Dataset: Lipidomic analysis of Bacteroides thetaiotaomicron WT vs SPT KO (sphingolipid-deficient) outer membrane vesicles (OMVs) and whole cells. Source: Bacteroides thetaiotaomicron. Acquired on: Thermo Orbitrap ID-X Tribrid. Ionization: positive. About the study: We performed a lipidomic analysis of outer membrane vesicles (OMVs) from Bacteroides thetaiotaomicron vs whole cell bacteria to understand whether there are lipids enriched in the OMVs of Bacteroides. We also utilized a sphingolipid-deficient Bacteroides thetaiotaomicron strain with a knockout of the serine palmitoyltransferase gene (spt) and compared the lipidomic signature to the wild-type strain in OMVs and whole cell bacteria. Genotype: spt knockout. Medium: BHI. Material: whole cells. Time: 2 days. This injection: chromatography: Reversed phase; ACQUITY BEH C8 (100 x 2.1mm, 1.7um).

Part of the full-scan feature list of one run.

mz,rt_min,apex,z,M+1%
637.410,7.27,5.2e4,-,-
657.505,7.28,1.2e5,1,49
767.471,7.28,4.9e4,1,51
507.441,7.28,7.6e4,1,42
718.397,7.30,1.2e5,1,45
702.432,7.30,1.0e5,-,-
724.414,7.30,5.7e4,-,-
740.379,7.30,7.6e4,-,-
693.531,7.30,6.6e4,2,93
454.867,7.32,1.3e5,-,-
541.387,7.32,6.4e4,1,37
591.460,7.32,9.1e4,-,-
834.513,7.33,7.8e4,1,57
456.864,7.33,5.9e4,-,-
449.360,7.34,9.7e4,1,27
358.891,7.34,6.6e4,-,-
426.879,7.34,6.2e4,-,-
612.556,7.34,9.1e4,1,44
427.378,7.34,7.6e4,-,-
688.453,7.35,8.4e4,1,37
553.390,7.37,1.6e5,1,34
374.880,7.38,5.3e4,-,-
512.431,7.39,2.7e5,1,35
467.292,7.40,8.0e4,1,32
570.473,7.41,1.4e5,1,34
450.873,7.42,7.4e4,-,-
864.354,7.42,7.2e4,1,70
742.395,7.43,2.6e5,1,44
813.513,7.43,1.4e5,1,49
720.518,7.43,9.8e4,1,48
908.323,7.43,8.7e4,1,44
680.498,7.43,8.5e4,-,-
549.413,7.43,6.8e4,1,35
988.118,7.43,6.5e4,2,111
833.341,7.43,5.9e4,-,-
1303.812,7.43,5.9e4,-,-
372.676,7.43,5.6e4,-,-
875.328,7.43,5.3e4,-,-
728.881,7.43,5.0e4,-,-
796.366,7.44,2.9e5,1,41
790.349,7.44,2.9e5,1,40
1265.863,7.44,2.5e5,1,86
652.409,7.44,2.4e5,2,59
663.400,7.44,2.3e5,2,73
670.394,7.44,2.0e5,2,75
734.396,7.44,1.6e5,1,27
1309.828,7.44,1.5e5,1,85
985.110,7.44,1.4e5,2,99
858.337,7.44,1.3e5,1,29
764.350,7.44,1.3e5,1,49
745.369,7.44,1.2e5,1,50
1281.828,7.44,1.1e5,1,59
723.387,7.44,1.1e5,1,31
974.118,7.44,1.1e5,2,112
1287.845,7.44,1.1e5,1,72
963.127,7.44,1.0e5,2,119
900.325,7.44,1.0e5,1,40
349.673,7.44,1.0e5,-,-
952.137,7.44,9.3e4,2,105
697.394,7.44,9.0e4,2,104
1307.321,7.44,8.5e4,-,-
1019.103,7.44,8.0e4,2,138
807.340,7.44,7.3e4,-,-
586.505,7.44,6.9e4,-,-
1053.097,7.44,6.4e4,2,119
874.326,7.44,5.8e4,-,-
731.387,7.44,5.5e4,2,79
878.370,7.44,5.4e4,-,-
1341.315,7.44,5.4e4,-,-
767.359,7.44,5.3e4,2,74
660.893,7.44,4.9e4,-,-
982.101,7.44,4.8e4,2,162
681.386,7.44,2.5e5,2,68
804.365,7.44,2.1e5,1,47
810.382,7.44,1.4e5,1,45
872.352,7.44,1.1e5,-,-
894.308,7.44,9.5e4,1,28
735.386,7.44,7.8e4,2,83
751.387,7.44,6.2e4,1,50
813.357,7.44,5.7e4,-,-
733.365,7.44,5.3e4,-,-
625.479,7.44,5.1e4,-,-
718.350,7.44,5.0e4,-,-
659.287,7.44,5.0e4,-,-
832.338,7.45,1.6e5,-,-
846.353,7.45,7.8e4,-,-
770.368,7.45,5.6e4,-,-
702.214,7.45,1.7e5,1,65
914.341,7.45,5.6e4,-,-
431.663,7.45,4.9e4,-,-
593.475,7.46,1.9e5,1,42
483.345,7.46,5.0e4,-,-
453.394,7.47,1.5e5,1,33
488.431,7.47,1.4e5,1,33
911.695,7.47,7.8e4,1,61
509.360,7.47,6.6e4,-,-
285.242,7.47,7.7e4,-,-
734.534,7.47,7.0e4,1,58
1428.872,7.49,5.4e4,1,73
714.939,7.49,1.6e5,2,64
